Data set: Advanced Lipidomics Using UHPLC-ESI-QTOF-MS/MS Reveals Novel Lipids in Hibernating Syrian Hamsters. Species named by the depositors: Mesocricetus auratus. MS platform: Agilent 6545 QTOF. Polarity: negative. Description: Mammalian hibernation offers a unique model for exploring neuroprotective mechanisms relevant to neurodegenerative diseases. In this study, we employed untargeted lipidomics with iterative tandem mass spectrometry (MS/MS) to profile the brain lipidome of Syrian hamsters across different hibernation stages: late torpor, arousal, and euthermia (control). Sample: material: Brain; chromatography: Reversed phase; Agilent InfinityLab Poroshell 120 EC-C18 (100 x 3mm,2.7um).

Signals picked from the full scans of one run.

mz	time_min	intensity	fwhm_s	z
954.639	11.56	2.2e3	6	1
99.971	11.56	1.4e3	58	-
1036.641	11.56	1.1e3	6	1
829.599	11.56	5.5e2	5	-
157.123	11.56	5.3e2	23	-
854.631	11.58	2.3e3	6	1
996.656	11.58	2.0e3	4	1
677.589	11.58	1.6e3	5	1
799.595	11.58	1.4e3	5	1
294.179	11.58	6.6e2	34	-
932.612	11.60	2.7e3	3	1
904.581	11.60	2.0e3	11	1
829.565	11.60	1.9e3	4	-
1018.638	11.60	1.2e3	4	-
900.688	11.60	1.1e3	5	-
396.316	11.60	6.2e2	46	-
714.543	11.62	2.7e3	6	1
751.550	11.62	2.7e3	4	-
912.640	11.62	2.6e3	5	1
743.559	11.62	2.4e3	6	-
884.663	11.62	1.8e3	5	1
864.572	11.62	1.8e3	17	1
941.673	11.62	1.7e3	7	1
990.563	11.62	1.6e3	6	1
959.630	11.62	1.0e3	7	-
864.653	11.62	9.2e2	4	1
931.601	11.62	9.0e2	5	-
1022.672	11.62	8.3e2	11	-
1072.565	11.62	8.3e2	4	-
121.029	11.62	6.2e2	15	-
110.991	11.62	6.0e2	6	-
520.352	11.62	5.5e2	15	-
962.653	11.62	5.2e2	9	-
806.651	11.63	3.4e3	5	1
843.630	11.63	3.3e3	11	-
602.528	11.63	2.1e3	5	-
269.248	11.63	2.0e3	400	-
769.574	11.63	2.0e3	5	-
566.550	11.63	1.8e3	4	-
737.592	11.63	1.6e3	17	-
934.576	11.63	1.3e3	4	-
983.017	11.63	1.2e3	27	-
383.316	11.63	8.2e2	58	-
797.561	11.63	7.2e2	14	-
1076.834	11.63	5.8e2	4	-
102.975	11.63	5.1e2	37	-
926.653	11.65	3.5e3	4	-
896.660	11.65	3.0e3	10	-
970.628	11.65	2.3e3	4	1
898.624	11.65	2.3e3	4	-
1034.673	11.65	2.2e3	4	1
944.609	11.65	1.4e3	4	-
916.578	11.65	1.2e3	4	-
551.486	11.65	1.2e3	4	-
1008.657	11.65	1.2e3	5	-
740.560	11.65	1.1e3	9	-
834.561	11.65	8.1e2	7	-
1030.640	11.65	7.7e2	4	-
199.169	11.65	7.2e2	23	-
383.352	11.65	6.8e2	23	-
947.581	11.65	5.9e2	17	-
306.218	11.65	5.8e2	20	-
461.333	11.65	5.4e2	25	-
139.023	11.65	5.3e2	21	-
418.326	11.65	5.0e2	10	-
466.309	11.67	2.9e3	37	-
855.581	11.67	2.5e3	6	1
779.572	11.67	2.5e3	7	-
1056.654	11.67	1.8e3	10	1
942.597	11.67	1.7e3	4	-
825.619	11.67	1.4e3	5	-
691.553	11.67	1.1e3	15	-
920.560	11.67	9.8e2	22	1
689.556	11.67	8.1e2	17	-
501.271	11.67	6.6e2	38	-
101.966	11.67	6.4e2	22	-
89.024	11.67	6.2e2	26	-
904.631	11.67	6.1e2	4	-
866.585	11.67	5.4e2	17	-
990.653	11.69	2.7e3	4	-
901.663	11.69	2.4e3	5	1
395.313	11.69	2.3e3	15	-
305.022	11.69	2.2e3	12	-
838.558	11.69	2.1e3	20	1
397.331	11.69	1.6e3	31	1
673.572	11.69	1.3e3	4	-
699.586	11.69	1.3e3	7	1
582.368	11.69	1.2e3	10	-
702.600	11.69	1.2e3	6	-
639.520	11.69	1.1e3	4	-
499.274	11.69	1.0e3	36	-
983.664	11.69	9.2e2	5	1
676.545	11.69	8.4e2	18	-
884.684	11.71	3.5e3	4	-
916.619	11.71	3.4e3	4	1
670.598	11.71	3.3e3	6	1
387.026	11.71	2.5e3	13	-
888.586	11.71	2.2e3	4	1
822.640	11.71	2.1e3	4	-
703.573	11.71	1.9e3	11	1
677.540	11.71	1.6e3	6	1
981.666	11.71	1.5e3	4	-
443.259	11.71	1.4e3	16	-
519.349	11.71	1.2e3	24	-
1002.646	11.71	1.1e3	4	-
927.675	11.71	9.9e2	3	-
830.594	11.71	9.2e2	4	-
836.562	11.71	7.5e2	4	-
663.521	11.71	7.3e2	13	-
483.302	11.71	6.9e2	13	-
426.366	11.71	6.6e2	23	-
655.563	11.71	6.6e2	5	-
119.924	11.71	6.6e2	13	-
456.280	11.71	5.9e2	9	-
143.991	11.71	5.7e2	9	-
489.251	11.71	5.1e2	17	-
652.586	11.72	3.3e3	6	-
782.649	11.72	3.3e3	3	-
692.546	11.72	3.2e3	5	1
470.278	11.72	2.8e3	15	1
578.550	11.72	2.0e3	4	1
469.028	11.72	2.0e3	12	-
441.262	11.72	1.6e3	19	-
827.626	11.72	1.5e3	12	-
519.278	11.72	1.1e3	26	-
935.668	11.72	9.3e2	6	-
447.270	11.72	9.1e2	14	-
608.562	11.74	3.5e3	4	-
671.558	11.74	3.5e3	4	1
668.582	11.74	2.8e3	4	-
918.669	11.74	2.6e3	4	-
837.660	11.74	1.8e3	4	-
511.017	11.74	1.5e3	11	-
347.010	11.74	1.4e3	11	-
470.302	11.74	1.4e3	28	-
223.020	11.74	1.4e3	16	-
482.298	11.74	1.3e3	15	-
881.650	11.74	1.2e3	11	-
897.662	11.74	1.2e3	9	-
724.580	11.74	1.1e3	30	-
297.279	11.74	9.3e2	37	-
142.020	11.74	8.3e2	25	-
98.939	11.74	7.9e2	21	-
487.255	11.74	7.1e2	23	-
183.005	11.74	7.1e2	13	-
309.172	11.74	6.6e2	25	-
116.972	11.74	6.2e2	11	-
529.274	11.74	5.6e2	6	-
1035.992	11.74	5.5e2	15	-
240.968	11.74	5.2e2	6	-
421.202	11.74	4.9e2	17	-
793.560	11.76	3.3e3	3	1
634.577	11.76	2.5e3	6	1
694.598	11.76	1.9e3	6	-
697.572	11.76	1.8e3	5	-
670.553	11.76	1.2e3	4	-
699.479	11.76	1.1e3	31	1
946.577	11.76	7.6e2	20	-
407.187	11.76	7.1e2	14	-
954.635	11.76	7.1e2	4	-
403.264	11.76	7.0e2	25	-
939.670	11.76	6.2e2	4	-
419.239	11.76	5.8e2	15	-
904.654	11.78	3.6e3	3	1
521.274	11.78	2.1e3	12	1
936.672	11.78	1.5e3	5	-
593.020	11.78	1.1e3	11	-
803.580	11.78	8.2e2	5	-
429.014	11.78	6.9e2	16	-
675.022	11.78	5.6e2	7	-
102.932	11.78	5.1e2	14	-
311.295	11.79	3.6e3	28	-
455.278	11.79	2.0e3	9	-
970.717	11.79	2.0e3	4	1
411.347	11.79	1.3e3	27	-
325.311	11.79	1.1e3	40	-
783.595	11.79	9.3e2	7	-
457.276	11.79	7.1e2	15	-
633.365	11.79	5.1e2	20	-
213.058	11.81	3.2e3	31	-
974.568	11.81	3.1e3	5	-
875.657	11.81	2.9e3	4	1
690.603	11.81	2.7e3	3	-
869.637	11.81	2.5e3	3	-
425.363	11.81	1.8e3	37	-
439.378	11.81	1.7e3	36	1
929.675	11.81	1.0e3	4	-
601.342	11.81	1.0e3	39	-
720.612	11.81	7.8e2	5	-
596.543	11.81	7.2e2	22	-
803.644	11.81	6.4e2	4	-
454.398	11.81	5.8e2	18	-
806.629	11.83	1.5e3	6	-
212.063	11.83	5.3e2	16	-
759.498	11.83	5.3e2	8	-
1150.851	11.85	3.4e3	4	1
924.691	11.85	3.3e3	4	1
1116.867	11.85	2.9e3	4	1
1136.837	11.85	2.7e3	4	1
1102.853	11.85	2.6e3	4	1
909.683	11.85	2.4e3	4	-
1164.868	11.85	2.4e3	4	-
898.676	11.85	2.2e3	4	1
934.664	11.85	2.1e3	5	-
1130.884	11.85	2.1e3	4	-
956.702	11.85	2.1e3	4	-
1124.834	11.85	2.1e3	4	-
1076.837	11.85	1.8e3	4	-
1054.885	11.85	1.8e3	4	-
1090.849	11.85	1.5e3	4	-
904.588	11.85	1.4e3	4	-
930.686	11.85	1.2e3	4	-
681.531	11.85	1.1e3	12	-
878.578	11.85	8.3e2	6	-
944.696	11.85	5.8e2	4	-
1082.914	11.86	3.4e3	4	1
1080.901	11.86	3.1e3	4	1
662.608	11.86	1.8e3	6	-
969.688	11.86	1.5e3	4	-
944.593	11.86	1.3e3	8	-
914.689	11.86	1.0e3	6	-
1022.672	11.88	3.5e3	5	1
918.670	11.88	2.9e3	4	-
962.651	11.88	2.4e3	5	-
1044.655	11.88	2.1e3	6	-
918.582	11.88	1.8e3	6	1
640.586	11.88	1.7e3	6	-
610.577	11.88	1.6e3	6	-
389.290	11.88	1.6e3	6	-
856.605	11.88	1.4e3	13	-
943.642	11.88	1.2e3	13	1
983.658	11.88	7.4e2	4	-
306.218	11.88	5.8e2	8	-
211.062	11.90	3.6e3	47	-
856.686	11.90	2.8e3	5	-
339.326	11.90	2.8e3	36	-
408.284	11.90	2.5e3	48	-
419.301	11.90	2.2e3	23	1
523.330	11.90	2.1e3	24	1
713.604	11.90	1.8e3	5	1
830.671	11.90	1.6e3	4	1
319.231	11.90	1.6e3	78	-
675.542	11.90	1.4e3	14	-
599.345	11.90	1.2e3	40	1
415.306	11.90	1.2e3	4	-
696.612	11.90	9.6e2	9	-
740.639	11.90	9.5e2	4	-
613.361	11.90	8.6e2	35	-
593.408	11.90	7.5e2	20	-
312.298	11.90	7.1e2	38	-
299.258	11.90	6.5e2	37	-
817.579	11.90	6.5e2	26	-
852.570	11.90	5.7e2	8	-
618.582	11.91	2.5e3	5	-
732.576	11.91	2.4e3	6	1
638.574	11.91	2.1e3	3	-
636.593	11.91	1.8e3	6	1
292.202	11.91	7.4e2	34	-
771.457	11.91	6.3e2	17	-
533.387	11.91	4.9e2	5	-
1092.936	11.93	3.4e3	3	1
1054.675	11.93	2.6e3	4	-
830.590	11.93	1.8e3	24	-
894.687	11.93	1.4e3	4	-
648.594	11.93	1.0e3	4	-
929.659	11.93	8.1e2	8	-
288.030	11.93	7.4e2	55	-
596.536	11.93	5.3e2	6	-
822.644	11.94	2.8e3	5	-
695.629	11.94	1.9e3	4	-
453.394	11.94	1.8e3	32	-
624.569	11.94	1.7e3	34	-
796.629	11.94	1.3e3	4	-
684.612	11.94	1.2e3	5	-
897.647	11.94	1.1e3	6	-
1118.698	11.94	8.9e2	6	-
682.535	11.94	8.2e2	30	-
340.330	11.94	7.0e2	35	-
956.659	11.96	3.3e3	7	1
930.641	11.96	1.6e3	7	1
696.550	11.96	9.2e2	28	-
668.518	11.96	6.5e2	11	-
1084.931	11.97	3.2e3	3	1
964.668	11.97	3.1e3	4	1
1046.669	11.97	2.8e3	7	1
1050.702	11.97	2.8e3	7	1
840.644	11.97	2.5e3	5	-
644.598	11.97	2.3e3	4	1
986.658	11.97	2.2e3	4	-
765.624	11.97	2.1e3	6	1
710.627	11.97	2.0e3	11	1
1126.850	11.97	1.9e3	3	-
854.590	11.97	1.6e3	4	1
920.680	11.97	1.6e3	7	1
1092.866	11.97	1.6e3	4	-
1106.878	11.97	1.5e3	4	-
880.598	11.97	1.5e3	4	-
759.596	11.97	1.5e3	3	-
932.701	11.97	1.4e3	3	-
1110.947	11.97	1.1e3	3	-
509.352	11.97	1.1e3	34	-
918.638	11.97	8.9e2	4	-
699.580	11.97	7.9e2	3	-
482.429	11.97	7.1e2	38	-
973.648	11.99	2.7e3	3	-
353.342	11.99	2.2e3	39	1
896.686	11.99	2.0e3	3	-
768.591	11.99	1.8e3	4	-
833.621	11.99	1.8e3	3	-
981.705	11.99	1.8e3	3	-
467.410	11.99	1.6e3	34	1
1138.853	11.99	1.4e3	3	1
1104.870	11.99	1.4e3	4	1
1118.883	11.99	1.3e3	3	-
883.610	11.99	1.3e3	3	-
857.600	11.99	1.2e3	3	-
1152.868	11.99	1.2e3	3	-
824.580	11.99	9.3e2	3	-
1039.664	11.99	8.6e2	6	-
519.370	11.99	8.4e2	32	-
157.123	11.99	7.1e2	12	-
711.435	11.99	6.4e2	17	-
780.590	12.00	3.1e3	10	1
976.668	12.00	2.8e3	6	1
1058.670	12.00	2.8e3	3	1
855.657	12.00	1.8e3	4	-
805.594	12.00	1.7e3	4	-
681.531	12.00	1.6e3	8	-
551.504	12.00	1.0e3	39	-
809.581	12.00	9.0e2	22	-
713.433	12.00	8.0e2	27	-
579.535	12.00	7.6e2	10	-
710.566	12.00	7.1e2	14	-
621.473	12.01	2.5e3	23	1
422.299	12.01	2.2e3	164	-
779.588	12.01	1.7e3	4	-
495.441	12.01	1.1e3	19	-
667.515	12.01	1.1e3	25	-
630.558	12.01	1.1e3	4	-
1002.750	12.01	1.1e3	11	-
982.672	12.01	1.1e3	6	-
509.457	12.01	9.9e2	34	-
831.595	12.01	9.8e2	20	-
523.472	12.01	9.1e2	25	-
537.488	12.01	8.6e2	54	-
667.550	12.03	3.6e3	5	-
657.578	12.03	3.3e3	4	1
971.666	12.03	2.9e3	5	-
899.666	12.03	2.2e3	3	-
892.601	12.03	1.7e3	6	-
382.377	12.03	1.3e3	33	-
690.602	12.03	7.2e2	7	-
727.618	12.04	2.7e3	5	1
481.426	12.04	2.2e3	32	-
866.589	12.04	1.7e3	16	1
796.570	12.04	1.3e3	10	-
605.477	12.04	1.2e3	28	-
493.338	12.04	8.0e2	31	-
797.563	12.04	7.6e2	32	-
978.748	12.04	6.7e2	7	-
365.267	12.06	2.2e3	260	-
595.541	12.06	1.9e3	24	1
593.019	12.06	1.6e3	6	-
709.565	12.06	1.3e3	8	-
910.658	12.06	1.3e3	5	1
752.607	12.06	1.1e3	13	-
410.408	12.06	1.1e3	42	-
521.274	12.06	8.7e2	4	-
948.592	12.06	8.4e2	17	-
593.550	12.06	8.4e2	18	-
1038.707	12.08	3.2e3	5	-
897.678	12.08	1.5e3	11	-
751.606	12.08	1.2e3	19	-
423.298	12.08	7.9e2	61	-
433.318	12.08	5.4e2	16	-
840.692	12.10	3.1e3	6	1
695.546	12.10	1.7e3	21	-
966.687	12.10	1.6e3	4	1
947.622	12.10	1.5e3	4	-
723.578	12.10	1.5e3	34	-
730.577	12.10	9.7e2	6	-
187.097	12.10	6.8e2	11	-
253.082	12.10	6.7e2	46	-
1085.606	12.10	5.5e2	4	-
725.451	12.10	5.5e2	8	-
904.692	12.10	5.1e2	6	-
1002.599	12.11	2.0e3	5	1
988.664	12.11	1.9e3	3	-
1154.688	12.11	1.9e3	4	-
687.555	12.11	1.4e3	7	-
738.596	12.11	9.7e2	39	-
1196.675	12.13	1.7e3	4	-
845.610	12.13	1.4e3	18	-
734.629	12.13	1.1e3	4	-
1278.678	12.13	8.0e2	4	-
305.215	12.15	2.9e3	325	1
293.177	12.15	2.5e3	348	-
834.657	12.15	2.3e3	4	1
861.677	12.15	2.3e3	7	-
389.291	12.15	1.0e3	13	-
